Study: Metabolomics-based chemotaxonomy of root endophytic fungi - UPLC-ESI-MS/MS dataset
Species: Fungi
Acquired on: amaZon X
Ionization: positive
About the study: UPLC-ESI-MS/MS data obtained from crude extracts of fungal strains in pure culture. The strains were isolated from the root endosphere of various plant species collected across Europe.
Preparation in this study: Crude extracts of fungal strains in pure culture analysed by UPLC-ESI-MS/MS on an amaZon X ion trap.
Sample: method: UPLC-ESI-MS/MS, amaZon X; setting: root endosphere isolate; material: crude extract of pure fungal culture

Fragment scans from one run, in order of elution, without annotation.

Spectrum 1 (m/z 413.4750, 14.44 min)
m/e | Relative intensity
394.298 | 999
393.330 | 284
301.087 | 238
395.267 | 173
269.166 | 147
189.035 | 115
267.165 | 69
270.124 | 53
173.054 | 48
396.291 | 45

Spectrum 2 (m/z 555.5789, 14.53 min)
m/e | Relative intensity
511.249 | 999
538.323 | 492
512.173 | 314
421.095 | 241
427.991 | 211
443.279 | 201
301.112 | 196
261.102 | 189
287.147 | 176
299.200 | 172

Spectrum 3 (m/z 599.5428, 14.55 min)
m/e | Relative intensity
555.251 | 999
371.215 | 919
493.237 | 325
556.214 | 268
329.078 | 250
581.155 | 239
580.297 | 209
580.520 | 186
513.178 | 174
449.149 | 171

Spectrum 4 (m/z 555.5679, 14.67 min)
m/e | Relative intensity
511.156 | 999
512.276 | 464
511.362 | 384
313.154 | 333
521.440 | 317
449.149 | 279
538.321 | 265
537.277 | 222
493.211 | 216
243.022 | 209

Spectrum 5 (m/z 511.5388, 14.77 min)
m/e | Relative intensity
467.223 | 999
255.039 | 635
465.246 | 274
261.053 | 265
379.175 | 257
449.125 | 256
466.335 | 240
213.156 | 231
256.153 | 205
483.368 | 200

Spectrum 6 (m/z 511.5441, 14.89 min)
m/e | Relative intensity
255.120 | 999
467.153 | 314
449.218 | 235
213.090 | 125
477.491 | 114
256.123 | 96
283.030 | 86
479.284 | 75
453.357 | 65
361.277 | 64

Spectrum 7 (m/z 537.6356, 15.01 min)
m/e | Relative intensity
255.109 | 999
256.085 | 131
197.085 | 114
213.018 | 65
491.401 | 61

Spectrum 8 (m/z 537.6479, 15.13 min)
m/e | Relative intensity
255.101 | 999
197.067 | 137
256.109 | 132
213.056 | 112

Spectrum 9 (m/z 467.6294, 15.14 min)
m/e | Relative intensity
423.188 | 999
239.137 | 808
451.293 | 346
343.192 | 342
339.136 | 323
311.032 | 298
438.292 | 276
330.133 | 239
449.229 | 232
283.077 | 212

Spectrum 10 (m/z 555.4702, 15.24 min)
m/e | Relative intensity
511.233 | 999
467.156 | 273
512.145 | 202
257.051 | 146
537.217 | 145
493.167 | 144
371.134 | 130
300.116 | 121
421.366 | 104
538.319 | 103

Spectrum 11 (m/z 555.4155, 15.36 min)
m/e | Relative intensity
511.242 | 999
493.348 | 706
405.248 | 523
361.078 | 427
537.276 | 423
467.211 | 400
513.116 | 351
450.116 | 304
371.011 | 290
494.334 | 289

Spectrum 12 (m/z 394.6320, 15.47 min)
m/e | Relative intensity
134.093 | 999
323.231 | 369
322.239 | 303
135.089 | 89
282.175 | 77
324.213 | 63

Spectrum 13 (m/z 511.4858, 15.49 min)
m/e | Relative intensity
467.147 | 999
423.170 | 549
283.095 | 460
449.156 | 372
492.709 | 336
468.156 | 330
465.084 | 327
360.991 | 310
471.069 | 306
335.194 | 306

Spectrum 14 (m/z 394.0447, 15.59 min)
m/e | Relative intensity
268.131 | 999
269.151 | 323
267.143 | 176
335.219 | 112
199.111 | 86
211.132 | 83
309.166 | 80
251.215 | 56
323.225 | 52
375.319 | 52

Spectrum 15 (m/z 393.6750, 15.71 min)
m/e | Relative intensity
268.133 | 999
269.129 | 400
134.104 | 219
267.122 | 215
335.237 | 146
322.235 | 108
323.195 | 105
251.114 | 84
270.151 | 82
211.121 | 78

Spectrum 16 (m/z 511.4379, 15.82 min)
m/e | Relative intensity
467.182 | 999
449.233 | 346
423.290 | 318
254.273 | 294
465.264 | 254
377.331 | 252
448.334 | 251
493.210 | 189
509.294 | 187
302.959 | 157

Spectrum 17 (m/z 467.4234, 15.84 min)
m/e | Relative intensity
423.197 | 999
239.076 | 665
283.071 | 644
196.179 | 392
450.213 | 354
449.172 | 353
420.938 | 328
355.045 | 319
329.058 | 307
407.274 | 261

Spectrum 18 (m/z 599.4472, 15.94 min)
m/e | Relative intensity
555.255 | 999
317.107 | 588
349.248 | 288
581.211 | 236
556.287 | 235
597.517 | 202
315.284 | 174
537.064 | 159
511.137 | 153
509.461 | 127

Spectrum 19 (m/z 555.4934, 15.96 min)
m/e | Relative intensity
511.220 | 999
512.221 | 248
405.101 | 184
449.168 | 153
493.242 | 148
467.135 | 147
216.991 | 126
273.013 | 122
487.147 | 119
551.329 | 111

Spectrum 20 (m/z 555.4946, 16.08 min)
m/e | Relative intensity
511.182 | 999
512.265 | 594
423.179 | 367
467.213 | 348
450.218 | 254
356.334 | 240
301.133 | 225
327.201 | 194
493.039 | 187
538.209 | 165

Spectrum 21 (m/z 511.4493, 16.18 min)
m/e | Relative intensity
467.206 | 999
327.132 | 400
468.228 | 377
495.025 | 241
283.163 | 234
423.224 | 206
493.472 | 201
405.168 | 199
410.273 | 169
406.036 | 153

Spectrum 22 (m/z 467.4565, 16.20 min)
m/e | Relative intensity
239.071 | 999
283.152 | 831
423.142 | 614
354.984 | 470
381.261 | 349
361.121 | 347
451.380 | 331
412.215 | 329
465.123 | 312
421.098 | 289

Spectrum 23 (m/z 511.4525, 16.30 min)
m/e | Relative intensity
467.235 | 999
327.135 | 601
283.033 | 417
405.164 | 360
449.218 | 271
382.241 | 246
284.117 | 224
303.022 | 198
466.112 | 196
336.397 | 183

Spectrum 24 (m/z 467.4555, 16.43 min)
m/e | Relative intensity
423.233 | 999
239.058 | 687
421.204 | 436
405.092 | 380
449.211 | 364
196.072 | 306
354.990 | 304
403.241 | 303
409.147 | 300
413.371 | 294

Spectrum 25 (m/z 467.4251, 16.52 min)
m/e | Relative intensity
423.159 | 999
361.160 | 482
283.044 | 412
356.030 | 377
448.466 | 377
438.210 | 367
210.053 | 326
354.980 | 267
465.314 | 262
170.984 | 244

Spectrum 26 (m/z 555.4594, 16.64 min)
m/e | Relative intensity
511.170 | 999
405.162 | 190
283.209 | 159
512.243 | 155
449.265 | 135
510.274 | 132
361.139 | 132
379.215 | 126
247.272 | 105
512.055 | 103

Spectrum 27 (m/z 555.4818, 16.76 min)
m/e | Relative intensity
511.184 | 999
467.231 | 455
449.179 | 347
471.272 | 327
371.145 | 296
512.061 | 254
465.054 | 244
509.326 | 236
527.459 | 228
317.209 | 221

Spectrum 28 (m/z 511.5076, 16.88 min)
m/e | Relative intensity
467.205 | 999
327.146 | 271
283.139 | 240
468.147 | 233
449.221 | 232
450.275 | 110
494.334 | 109
493.057 | 109
423.238 | 105
494.566 | 100

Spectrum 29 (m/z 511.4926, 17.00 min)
m/e | Relative intensity
467.261 | 999
423.271 | 325
327.185 | 290
361.042 | 268
468.221 | 219
449.233 | 195
495.224 | 185
485.296 | 168
324.335 | 144
284.246 | 142

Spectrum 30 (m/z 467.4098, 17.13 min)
m/e | Relative intensity
283.158 | 999
423.158 | 879
451.268 | 556
421.254 | 480
427.225 | 404
381.211 | 374
338.115 | 373
431.150 | 370
385.231 | 354
424.173 | 352

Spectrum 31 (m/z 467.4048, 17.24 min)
m/e | Relative intensity
423.112 | 999
239.074 | 894
283.045 | 655
317.037 | 471
355.001 | 454
269.147 | 446
240.004 | 426
421.311 | 348
265.242 | 339
450.124 | 333

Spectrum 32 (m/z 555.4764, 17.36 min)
m/e | Relative intensity
511.185 | 999
449.197 | 452
512.177 | 397
423.225 | 395
537.080 | 216
371.180 | 205
467.389 | 203
487.210 | 196
317.065 | 193
538.614 | 165

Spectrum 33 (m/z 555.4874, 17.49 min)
m/e | Relative intensity
511.204 | 999
537.229 | 226
371.156 | 197
512.320 | 174
317.053 | 160
303.116 | 145
493.133 | 122
423.246 | 119
467.245 | 102
538.032 | 101

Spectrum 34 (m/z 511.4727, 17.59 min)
m/e | Relative intensity
467.265 | 999
468.167 | 636
492.322 | 495
491.484 | 432
379.081 | 388
423.230 | 317
327.107 | 306
449.057 | 264
317.186 | 250
466.557 | 209

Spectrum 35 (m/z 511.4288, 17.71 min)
m/e | Relative intensity
467.218 | 999
283.100 | 297
303.113 | 232
495.330 | 230
493.391 | 188
468.234 | 167
449.177 | 140
256.196 | 116
378.291 | 113
259.023 | 110

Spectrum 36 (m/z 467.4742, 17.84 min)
m/e | Relative intensity
423.151 | 999
405.114 | 713
338.135 | 599
432.164 | 401
229.269 | 380
299.264 | 364
303.805 | 341
337.160 | 338
399.280 | 331
406.147 | 328

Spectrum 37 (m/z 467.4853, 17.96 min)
m/e | Relative intensity
423.159 | 999
337.119 | 748
339.176 | 646
326.164 | 621
425.747 | 520
379.072 | 512
424.167 | 502
334.079 | 484
444.432 | 471
368.309 | 442

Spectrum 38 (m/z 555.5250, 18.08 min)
m/e | Relative intensity
511.209 | 999
512.264 | 256
552.875 | 211
371.203 | 205
423.203 | 187
533.361 | 155
467.092 | 141
534.362 | 138
494.290 | 130
507.211 | 124

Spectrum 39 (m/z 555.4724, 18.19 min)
m/e | Relative intensity
511.238 | 999
467.103 | 562
512.139 | 391
553.276 | 383
533.169 | 303
536.171 | 298
371.170 | 295
514.955 | 266
449.170 | 246
528.195 | 224

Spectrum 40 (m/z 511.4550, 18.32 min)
m/e | Relative intensity
467.135 | 999
423.162 | 575
422.170 | 452
404.305 | 398
481.129 | 393
494.327 | 316
283.086 | 309
475.899 | 279
432.678 | 273
401.304 | 273

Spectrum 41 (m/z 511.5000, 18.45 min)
m/e | Relative intensity
467.190 | 999
489.396 | 307
500.742 | 245
491.691 | 219
505.946 | 211
213.067 | 211
486.310 | 199
405.183 | 196
494.783 | 172
490.781 | 171

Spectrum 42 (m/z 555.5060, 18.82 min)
m/e | Relative intensity
511.178 | 999
455.178 | 715
456.123 | 384
493.306 | 339
361.075 | 339
361.895 | 305
494.181 | 280
423.139 | 244
496.985 | 237
523.477 | 213

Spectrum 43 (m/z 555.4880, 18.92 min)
m/e | Relative intensity
511.188 | 999
455.246 | 803
493.137 | 542
456.207 | 523
530.119 | 490
512.228 | 486
423.186 | 427
495.193 | 414
545.180 | 359
511.348 | 357

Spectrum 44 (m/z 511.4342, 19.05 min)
m/e | Relative intensity
443.365 | 999
494.320 | 713
492.867 | 604
335.241 | 580
487.917 | 381
495.241 | 373
283.115 | 291
495.531 | 280
496.331 | 247
480.209 | 234

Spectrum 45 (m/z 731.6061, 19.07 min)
m/e | Relative intensity
506.959 | 999
671.241 | 960
709.055 | 903
556.241 | 900
638.460 | 789
714.522 | 673
708.678 | 601
644.835 | 592
711.584 | 555
707.775 | 455

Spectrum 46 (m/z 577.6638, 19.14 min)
m/e | Relative intensity
489.225 | 999
533.223 | 543
239.001 | 512
283.109 | 477
177.103 | 467
339.167 | 434
241.178 | 383
427.227 | 352
221.060 | 343
295.096 | 312

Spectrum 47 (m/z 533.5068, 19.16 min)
m/e | Relative intensity
445.119 | 999
515.246 | 983
489.252 | 934
490.229 | 798
239.078 | 609
383.205 | 604
339.174 | 577
178.166 | 528
327.108 | 519
215.080 | 515

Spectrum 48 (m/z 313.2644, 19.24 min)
m/e | Relative intensity
257.272 | 999
109.098 | 653
151.082 | 554
123.095 | 538
258.175 | 517
133.097 | 468
302.178 | 338
239.049 | 320
173.114 | 286
185.116 | 266

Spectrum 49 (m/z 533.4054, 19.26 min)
m/e | Relative intensity
445.196 | 999
239.012 | 959
177.060 | 773
215.100 | 717
295.076 | 655
489.192 | 610
357.121 | 491
171.135 | 488
283.183 | 464
383.154 | 457

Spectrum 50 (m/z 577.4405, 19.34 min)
m/e | Relative intensity
533.174 | 999
215.050 | 703
177.071 | 611
258.954 | 432
559.269 | 339
489.280 | 273
207.054 | 247
188.930 | 238
383.148 | 187
233.078 | 180

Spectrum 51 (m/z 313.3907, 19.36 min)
m/e | Relative intensity
123.082 | 999
258.197 | 798
135.106 | 798
257.205 | 689
269.138 | 627
103.049 | 565
111.120 | 461
267.772 | 432
285.085 | 390
237.189 | 365
